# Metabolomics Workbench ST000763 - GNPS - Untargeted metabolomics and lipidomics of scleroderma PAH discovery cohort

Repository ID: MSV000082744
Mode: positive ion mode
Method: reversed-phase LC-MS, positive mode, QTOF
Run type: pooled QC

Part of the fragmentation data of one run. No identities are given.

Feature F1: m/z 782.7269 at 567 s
-----
184.0724 = 100.0
88.1136 = 21.0
723.4894 = 14.9
599.4969 = 13.4
780.0824 = 4.8
88.0767 = 4.6
747.6284 = 4.5
-----

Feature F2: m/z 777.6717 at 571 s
-----
777.6766 = 100.0
759.7408 = 73.0
576.5070 = 20.1
503.5012 = 9.4
575.5019 = 9.4
264.2663 = 9.1
265.2719 = 6.3
504.4181 = 5.6
480.4100 = 5.0
502.4965 = 4.8
717.4759 = 3.7
522.4575 = 3.5
580.5325 = 2.8
491.4164 = 2.6
-----

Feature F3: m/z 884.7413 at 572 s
-----
884.7433 = 100.0
573.4878 = 13.8
575.4999 = 13.1
867.7057 = 8.3
577.5197 = 6.5
599.5071 = 2.8
601.5132 = 2.2
184.0732 = 2.2
549.4824 = 1.6
597.4911 = 1.5
611.4667 = 1.2
571.4677 = 1.2
625.5193 = 1.0
100.1121 = 1.0
-----

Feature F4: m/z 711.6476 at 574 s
-----
711.6458 = 100.0
412.3682 = 7.2
370.3558 = 6.8
414.3728 = 5.7
693.6396 = 5.0
676.6359 = 4.9
395.3676 = 3.7
373.1996 = 3.6
709.3860 = 2.5
413.3748 = 1.9
175.1482 = 1.9
369.3651 = 1.8
161.1368 = 1.2
-----

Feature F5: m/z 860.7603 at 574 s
-----
549.4874 = 100.0
575.5035 = 40.1
601.5164 = 28.5
843.7001 = 27.4
88.1134 = 19.5
573.4882 = 17.4
547.4711 = 13.7
603.5346 = 10.4
88.0759 = 7.9
587.4656 = 4.4
561.4531 = 3.9
825.6882 = 2.1
313.2730 = 2.0
-----

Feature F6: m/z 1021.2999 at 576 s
-----
1021.2990 = 100.0
59.0650 = 2.8
1002.8795 = 1.6
943.5508 = 1.5
961.6396 = 1.3
1012.6403 = 1.2
822.6488 = 1.1
821.6498 = 1.0
184.0785 = 0.9
1002.9197 = 0.8
936.4756 = 0.8
-----

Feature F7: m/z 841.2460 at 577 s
-----
601.5165 = 100.0
841.2405 = 70.3
602.5214 = 56.2
823.6772 = 38.8
575.4997 = 38.1
355.0701 = 35.9
573.4829 = 34.7
371.1000 = 34.3
824.6838 = 29.4
521.4491 = 27.4
281.0515 = 21.8
574.4874 = 20.6
519.4380 = 19.1
599.5069 = 17.6
-----

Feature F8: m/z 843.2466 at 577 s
-----
545.4554 = 100.0
599.5004 = 55.2
546.4585 = 32.4
825.6923 = 29.4
843.2415 = 23.7
547.4704 = 21.4
571.4698 = 21.2
600.5059 = 20.9
826.6977 = 20.4
601.5186 = 10.2
572.4746 = 8.4
355.0667 = 7.9
602.5210 = 7.3
543.4384 = 6.5
-----

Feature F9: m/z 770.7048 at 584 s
-----
770.7018 = 100.0
470.4183 = 10.0
496.4330 = 9.2
580.5269 = 9.1
469.4165 = 9.0
495.4307 = 7.3
581.5319 = 6.6
471.4207 = 5.2
553.5071 = 4.8
524.4659 = 4.5
552.4940 = 4.5
497.4474 = 4.1
579.5204 = 4.1
184.0737 = 3.9
-----

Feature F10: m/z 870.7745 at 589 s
-----
853.7200 = 100.0
548.4749 = 64.5
549.4785 = 63.6
573.4811 = 45.6
575.4958 = 42.6
577.5086 = 42.0
597.4785 = 37.3
576.5062 = 31.1
572.4759 = 30.6
574.4904 = 28.5
596.4731 = 26.6
601.5153 = 22.8
547.4714 = 20.1
571.4681 = 19.3
-----

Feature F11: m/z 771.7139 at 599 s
-----
771.7156 = 100.0
497.4452 = 25.6
498.4466 = 20.0
496.4419 = 16.2
526.4813 = 13.0
525.4792 = 12.4
554.5096 = 10.1
553.5102 = 9.4
524.4737 = 6.2
469.4165 = 5.1
552.5078 = 4.2
582.5414 = 3.9
495.4440 = 3.6
468.4122 = 3.3
-----

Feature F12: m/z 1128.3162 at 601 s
-----
1128.3137 = 100.0
429.0881 = 10.7
355.0692 = 10.2
281.0508 = 4.0
503.1091 = 3.8
221.0827 = 2.9
1111.2871 = 2.6
341.0147 = 1.7
295.1031 = 1.6
577.1285 = 1.3
651.1428 = 0.9
415.0336 = 0.9
369.1217 = 0.8
207.0323 = 0.8
-----
